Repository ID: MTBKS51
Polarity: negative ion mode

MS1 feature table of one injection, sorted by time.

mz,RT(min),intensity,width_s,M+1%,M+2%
1111.794,16.97,1.6e1,4,-,-
977.722,16.98,5.6e1,10,-,-
815.597,16.98,4.8e1,8,-,-
613.443,16.98,4.1e1,6,-,-
793.618,16.98,4.1e1,4,-,-
797.597,16.98,3.7e1,2,-,-
118.902,16.98,2.6e1,6,-,-
1064.782,16.99,5.5e1,5,-,-
994.745,16.99,2.9e1,3,-,-
799.607,16.99,2.7e1,4,-,-
835.591,17.00,2.6e1,4,-,-
1135.805,17.00,2.4e1,3,-,-
978.708,17.01,4.5e1,3,-,-
653.504,17.01,3.1e1,3,52,-
907.654,17.01,3.0e1,4,-,-
1119.798,17.01,2.2e1,4,-,-
949.652,17.01,2.8e1,3,-,-
1062.783,17.01,2.0e1,8,-,-
711.506,17.02,5.1e1,6,-,-
993.715,17.02,4.9e1,8,-,-
1093.771,17.02,3.6e1,8,-,-
767.599,17.02,2.8e1,6,-,-
1097.770,17.02,2.2e1,9,-,-
628.438,17.02,2.2e1,7,-,-
1136.819,17.02,1.4e1,8,-,-
681.508,17.03,4.6e1,6,-,-
293.176,17.03,3.2e1,7,-,-
816.584,17.03,2.8e1,4,-,-
1047.731,17.03,2.7e1,4,-,-
1017.711,17.03,2.6e1,7,-,-
277.147,17.03,1.8e1,4,-,-
997.709,17.03,1.6e1,4,-,-
953.675,17.04,5.8e1,4,51,-
926.681,17.04,5.4e1,11,-,-
940.682,17.04,4.7e1,10,-,-
832.622,17.04,4.2e1,5,-,-
1037.716,17.04,3.1e1,6,-,-
989.707,17.04,2.7e1,4,-,-
925.238,17.04,2.1e1,3,-,-
945.691,17.05,5.3e1,7,-,-
914.672,17.05,5.1e1,9,-,-
937.660,17.05,5.0e1,6,-,-
1008.752,17.05,4.8e1,6,-,-
947.671,17.05,4.7e1,6,-,-
801.602,17.05,4.4e1,7,-,-
713.182,17.05,2.6e1,8,-,-
1109.806,17.05,2.3e1,4,-,-
910.668,17.05,1.9e1,4,-,-
1035.733,17.06,5.7e1,10,87,-
132.866,17.06,4.9e1,8,-,-
979.718,17.06,3.8e1,7,-,-
1023.756,17.06,3.6e1,7,-,-
995.716,17.06,3.1e1,10,-,-
774.575,17.06,2.8e1,4,-,-
703.508,17.06,2.4e1,4,-,-
974.664,17.06,2.2e1,4,-,-
933.678,17.06,5.3e1,6,-,-
947.688,17.06,3.8e1,5,-,-
1133.819,17.06,3.8e1,9,-,-
935.655,17.06,3.5e1,6,-,-
991.709,17.06,3.4e1,8,-,-
857.629,17.06,2.6e1,5,-,-
1034.727,17.06,2.3e1,4,-,-
132.902,17.06,2.3e1,8,-,-
655.493,17.07,5.6e1,15,-,-
117.924,17.07,4.9e1,10,-,-
714.494,17.07,4.5e1,7,-,-
953.698,17.07,3.3e1,3,-,-
877.654,17.07,3.0e1,6,-,-
523.338,17.08,3.4e1,6,-,-
628.460,17.08,3.3e1,8,-,-
1061.774,17.08,2.4e1,4,-,-
795.603,17.09,5.7e1,12,-,-
932.681,17.10,5.3e1,5,-,-
805.602,17.10,5.1e1,9,-,-
843.599,17.10,3.4e1,3,-,-
1022.732,17.11,5.2e1,12,-,-
234.819,17.11,4.8e1,6,-,-
958.707,17.11,4.8e1,4,-,-
1134.783,17.11,3.7e1,4,-,-
118.900,17.11,3.7e1,12,-,-
909.665,17.11,2.4e1,5,-,-
153.867,17.11,1.7e1,7,-,-
199.854,17.12,3.5e1,5,-,-
978.732,17.12,3.4e1,4,-,-
709.554,17.12,3.3e1,6,-,-
1093.798,17.12,3.3e1,8,-,-
833.633,17.12,3.2e1,3,-,-
788.544,17.12,5.8e1,3,-,-
846.618,17.12,5.0e1,9,-,-
953.677,17.12,3.9e1,3,-,-
1037.741,17.12,3.4e1,4,-,-
649.239,17.12,3.3e1,4,-,-
656.494,17.12,3.1e1,6,-,-
994.740,17.12,2.9e1,5,-,-
673.509,17.12,2.6e1,3,-,-
264.171,17.12,1.9e1,7,-,-
861.622,17.13,4.8e1,5,-,-
1006.719,17.13,4.6e1,2,-,-
933.695,17.13,4.4e1,4,-,-
897.657,17.13,4.2e1,9,-,-
686.509,17.13,3.7e1,4,-,-
741.508,17.13,3.4e1,3,-,-
691.522,17.13,3.1e1,7,-,-
581.244,17.13,3.1e1,4,-,-
132.900,17.13,2.9e1,4,-,-
1047.747,17.13,2.4e1,4,-,-
809.624,17.13,2.3e1,4,-,-
135.894,17.14,5.8e1,18,-,-
738.566,17.14,1.9e1,3,-,-
178.844,17.14,1.7e1,3,-,-
523.361,17.15,2.8e1,5,-,-
956.699,17.15,2.2e1,6,-,-
977.706,17.16,5.5e1,5,-,-
797.584,17.16,5.1e1,5,-,-
872.647,17.16,4.9e1,3,-,-
144.922,17.16,4.9e1,15,-,-
799.599,17.16,3.9e1,5,-,-
807.625,17.16,3.5e1,12,-,-
1155.804,17.16,2.4e1,5,-,-
711.531,17.17,5.1e1,5,-,-
485.289,17.17,5.0e1,6,-,-
801.615,17.17,3.0e1,4,-,-
989.704,17.17,2.9e1,7,-,-
946.672,17.17,3.6e1,3,-,-
767.627,17.17,3.5e1,4,-,-
497.333,17.17,3.2e1,5,-,-
1107.815,17.17,2.5e1,8,-,-
870.646,17.17,2.2e1,6,-,-
1180.849,17.18,4.9e1,14,-,-
805.623,17.18,4.1e1,6,-,-
949.654,17.18,2.9e1,4,-,-
153.871,17.18,2.7e1,5,-,-
1024.741,17.18,1.9e1,6,-,-
762.602,17.18,1.8e1,5,-,-
117.925,17.19,5.6e1,3,-,-
939.688,17.19,5.3e1,5,-,-
848.622,17.19,4.9e1,7,-,-
164.837,17.19,4.2e1,44,-,-
924.660,17.19,3.2e1,4,-,-
137.892,17.19,2.8e1,14,-,-
1094.797,17.19,2.0e1,7,-,-
480.333,17.20,5.0e1,3,-,-
861.630,17.20,4.6e1,5,-,-
1091.779,17.20,4.0e1,6,-,-
438.340,17.20,3.5e1,3,-,-
695.537,17.20,3.1e1,3,-,-
691.575,17.20,2.8e1,5,-,-
860.639,17.21,4.7e1,6,-,-
797.601,17.21,3.8e1,4,-,-
794.394,17.21,2.5e1,4,-,-
1020.744,17.21,2.4e1,6,-,-
774.592,17.22,5.2e1,8,-,-
1105.810,17.22,3.4e1,9,-,-
869.651,17.22,3.4e1,5,-,-
625.479,17.22,2.1e1,5,-,-
796.381,17.22,1.8e1,3,-,-
486.287,17.22,1.6e1,5,-,-
932.671,17.23,5.0e1,4,-,-
485.276,17.23,4.4e1,3,-,-
832.609,17.23,4.4e1,3,-,-
395.262,17.23,3.2e1,4,-,-
265.152,17.23,1.8e1,3,-,-
798.600,17.23,3.3e1,12,-,-
406.274,17.23,3.0e1,9,-,-
1034.711,17.23,2.0e1,4,-,-
201.853,17.23,1.7e1,2,-,-
875.641,17.24,5.5e1,13,-,-
117.921,17.24,4.4e1,6,-,-
993.716,17.24,4.1e1,8,-,-
980.693,17.24,2.2e1,4,-,-
1017.710,17.24,2.1e1,4,-,-
170.833,17.24,2.0e1,10,-,-
1071.759,17.24,2.0e1,5,-,-
945.683,17.25,5.8e1,9,-,-
994.732,17.25,3.1e1,5,-,-
793.607,17.25,2.5e1,5,-,-
893.657,17.25,2.4e1,5,-,-
421.304,17.25,2.3e1,4,-,-
1136.809,17.25,2.0e1,4,-,-
703.502,17.26,3.7e1,5,-,-
1135.826,17.26,3.2e1,10,-,-
940.695,17.26,3.2e1,5,-,-
896.671,17.26,2.0e1,4,-,-
101.932,17.27,5.5e1,27,-,-
714.509,17.27,5.4e1,7,-,-
941.694,17.27,4.6e1,6,64,-
113.926,17.27,4.3e1,35,-,-
935.668,17.27,3.9e1,8,-,-
1048.759,17.27,2.1e1,6,-,-
816.609,17.27,1.9e1,4,-,-
178.845,17.27,1.6e1,7,-,-
905.688,17.28,5.2e1,7,-,-
483.345,17.28,3.2e1,5,-,-
800.603,17.28,2.4e1,3,-,-
153.866,17.28,1.7e1,7,-,-
804.543,17.28,2.4e1,4,-,-
172.834,17.28,1.7e1,6,-,-
856.599,17.28,1.2e1,2,-,-
890.679,17.29,5.8e1,16,-,-
817.586,17.29,5.6e1,6,-,-
797.605,17.29,4.5e1,5,-,-
199.854,17.29,4.2e1,7,-,-
926.699,17.30,5.5e1,7,-,-
860.627,17.30,5.4e1,7,-,-
656.509,17.30,3.8e1,4,-,-
1075.790,17.30,1.7e1,5,-,-
615.439,17.31,2.9e1,6,-,-
739.568,17.31,2.7e1,3,-,-
853.665,17.31,2.2e1,7,-,-
875.657,17.32,5.0e1,10,-,-
1023.754,17.32,3.2e1,3,-,-
1133.809,17.32,3.1e1,5,-,-
349.241,17.33,5.6e1,4,-,-
480.336,17.33,5.2e1,7,-,-
1121.815,17.33,3.0e1,7,-,-
571.392,17.33,3.0e1,5,-,-
1052.743,17.33,2.9e1,4,-,-
201.855,17.33,2.0e1,5,-,-
575.411,17.33,1.7e1,5,-,-
806.618,17.34,3.2e1,6,-,-
950.684,17.34,1.7e1,2,-,-
577.462,17.34,2.9e1,4,-,-
803.584,17.35,3.9e1,6,-,-
924.681,17.35,3.0e1,5,-,-
827.607,17.35,2.9e1,4,-,-
907.674,17.35,2.9e1,4,-,-
1137.809,17.35,2.0e1,4,-,-
797.594,17.36,4.7e1,4,-,-
940.685,17.36,4.2e1,10,-,-
406.269,17.36,3.3e1,17,-,-
807.601,17.36,3.1e1,5,-,-
971.699,17.36,2.9e1,6,-,-
1094.806,17.36,2.3e1,5,-,-
925.213,17.36,2.0e1,4,-,-
1066.785,17.37,5.2e1,5,41,-
847.618,17.37,5.0e1,5,-,-
714.512,17.37,4.6e1,6,-,-
815.612,17.37,4.3e1,7,-,-
1047.724,17.37,2.9e1,12,-,-
438.350,17.37,2.6e1,2,-,-
974.685,17.37,2.6e1,5,-,-
483.329,17.37,2.6e1,5,-,-
249.152,17.37,1.9e1,9,-,-
959.681,17.38,5.4e1,6,-,-
861.617,17.38,4.8e1,7,-,-
1093.776,17.38,4.6e1,10,-,-
936.703,17.38,2.6e1,5,-,-
696.555,17.38,2.4e1,6,-,-
218.824,17.38,1.5e1,5,-,-
117.923,17.39,5.3e1,14,-,-
686.525,17.39,4.9e1,9,-,-
682.526,17.39,3.6e1,4,-,-
728.506,17.39,3.3e1,5,-,-
153.872,17.39,2.6e1,5,-,-
789.627,17.39,2.5e1,4,-,-
586.392,17.39,2.3e1,5,-,-
695.526,17.39,5.4e1,6,-,-
941.675,17.39,4.6e1,15,-,-
118.899,17.39,4.3e1,9,-,-
1080.784,17.39,3.4e1,6,-,-
705.505,17.39,3.4e1,4,-,-
170.837,17.39,3.1e1,7,-,-
1033.718,17.39,3.0e1,7,-,-
994.722,17.39,2.8e1,6,-,-
713.165,17.39,2.3e1,4,-,-
794.622,17.39,1.9e1,5,-,-
933.690,17.40,5.3e1,7,-,-
868.650,17.40,1.9e1,4,-,-
884.657,17.41,5.7e1,5,-,-
1034.736,17.41,2.5e1,6,-,-
406.278,17.41,2.3e1,3,-,-
937.681,17.42,4.3e1,4,-,-
946.706,17.42,3.5e1,4,-,-
1009.751,17.42,3.4e1,6,-,-
799.596,17.42,3.3e1,8,-,-
949.667,17.42,3.2e1,6,-,-
951.669,17.42,3.0e1,4,-,-
853.644,17.42,2.6e1,5,-,-
574.442,17.43,3.2e1,8,-,-
989.740,17.43,3.0e1,4,-,-
1135.840,17.43,2.4e1,6,-,-
613.438,17.44,3.9e1,4,-,-
993.730,17.44,3.0e1,3,-,-
975.657,17.44,2.9e1,9,-,-
765.618,17.44,2.3e1,4,-,-
236.816,17.44,1.9e1,4,-,-
890.677,17.45,5.3e1,17,-,-
101.932,17.45,4.6e1,18,-,-
172.833,17.45,3.1e1,3,-,-
907.664,17.45,2.8e1,6,-,-
153.868,17.45,2.3e1,3,-,-
1053.766,17.45,1.9e1,4,-,-
920.667,17.45,4.3e1,4,-,-
897.652,17.45,3.4e1,5,-,-
798.589,17.45,3.1e1,5,-,-
863.643,17.45,3.0e1,6,-,-
599.437,17.45,2.6e1,4,-,-
627.452,17.46,5.0e1,4,-,-
991.708,17.46,3.6e1,20,-,-
938.671,17.46,3.5e1,4,-,-
729.512,17.46,2.6e1,3,-,-
692.572,17.46,2.2e1,5,-,-
742.519,17.47,3.6e1,4,-,-
349.238,17.48,5.6e1,9,-,-
164.836,17.48,3.7e1,11,-,-
818.572,17.48,3.3e1,4,-,-
293.182,17.48,2.0e1,4,-,-
651.546,17.48,1.7e1,4,-,-
884.662,17.49,5.5e1,7,-,-
656.512,17.49,3.2e1,8,-,-
952.675,17.49,2.1e1,5,-,-
906.701,17.49,2.1e1,6,-,-
1079.774,17.50,5.2e1,5,-,-
820.554,17.50,2.4e1,4,-,-
831.619,17.50,5.3e1,4,-,-
787.568,17.50,4.7e1,4,-,-
1022.736,17.50,4.6e1,4,-,-
935.685,17.50,3.3e1,3,-,-
713.176,17.50,2.3e1,6,-,-
798.599,17.50,2.3e1,5,-,-
627.435,17.51,4.4e1,2,-,-
768.613,17.51,3.8e1,7,-,-
1023.727,17.51,3.7e1,3,-,-
1061.768,17.51,2.7e1,17,63,-
630.449,17.51,1.4e1,3,-,-
144.923,17.52,4.9e1,23,-,-
1008.739,17.52,4.4e1,4,-,-
782.644,17.52,3.6e1,4,-,-
574.440,17.52,3.2e1,5,-,-
921.666,17.53,4.6e1,6,-,-
1019.704,17.53,4.3e1,11,-,-
585.387,17.53,2.9e1,4,-,-
854.660,17.53,2.2e1,4,-,-
937.669,17.54,5.5e1,7,-,-
797.600,17.54,4.6e1,6,-,-
992.714,17.54,3.3e1,3,95,-
835.629,17.54,2.3e1,4,-,-
138.889,17.54,1.8e1,6,-,-
1051.755,17.55,4.3e1,10,-,-
960.682,17.55,3.9e1,9,-,-
765.620,17.55,3.0e1,8,-,-
643.429,17.55,2.9e1,5,-,-
236.815,17.55,2.4e1,5,-,-
682.544,17.55,2.4e1,5,-,-
1035.752,17.56,4.1e1,7,-,-
1080.779,17.56,3.5e1,2,-,-
934.676,17.56,3.4e1,11,-,-
942.696,17.56,2.9e1,6,-,-
965.680,17.56,2.2e1,4,-,-
395.253,17.56,1.5e1,3,-,-
775.585,17.56,3.6e1,8,-,-
953.675,17.56,3.6e1,3,-,-
170.831,17.56,3.3e1,5,-,-
611.473,17.56,1.9e1,3,-,-
914.681,17.57,5.8e1,15,-,-
875.666,17.57,4.7e1,8,-,-
714.518,17.57,3.7e1,4,-,-
773.564,17.57,3.0e1,4,-,-
853.653,17.57,2.7e1,9,-,-
978.716,17.57,2.2e1,6,-,-
495.347,17.58,5.2e1,3,-,-
893.641,17.58,2.4e1,6,-,-
1091.777,17.59,5.6e1,4,-,-
807.628,17.59,3.8e1,4,-,-
1066.778,17.59,3.3e1,8,-,-
339.201,17.59,2.3e1,12,-,-
144.924,17.60,3.0e1,13,-,-
831.618,17.61,5.4e1,10,-,-
789.553,17.61,3.8e1,4,-,-
1003.653,17.61,2.7e1,4,-,-
1015.639,17.61,2.7e1,4,-,-
975.666,17.61,2.5e1,6,-,-
785.611,17.61,2.3e1,6,-,-
647.539,17.61,1.9e1,5,-,-
171.836,17.61,1.8e1,3,-,-
1081.761,17.61,1.8e1,6,-,-
201.857,17.61,1.7e1,4,-,-
101.932,17.61,4.4e1,15,-,-
682.533,17.61,2.7e1,4,-,-
939.668,17.62,4.7e1,4,-,-
958.699,17.62,4.5e1,5,-,-
924.688,17.62,4.1e1,8,-,-
1050.753,17.63,4.4e1,6,-,-
938.674,17.63,4.2e1,3,-,-
843.607,17.63,3.4e1,9,-,-
897.680,17.63,3.3e1,4,-,-
696.555,17.63,3.0e1,4,-,-
862.619,17.63,3.0e1,4,-,-
153.868,17.63,2.6e1,7,-,-
799.584,17.64,3.7e1,7,-,-
946.677,17.64,3.6e1,5,-,-
1092.746,17.64,3.1e1,3,-,-
767.615,17.64,3.0e1,3,-,-
236.820,17.64,2.8e1,7,-,-
468.327,17.64,2.7e1,5,-,-
1135.817,17.64,2.5e1,5,-,-
796.598,17.65,5.5e1,10,-,-
714.495,17.65,3.5e1,4,-,-
707.522,17.65,3.0e1,9,-,-
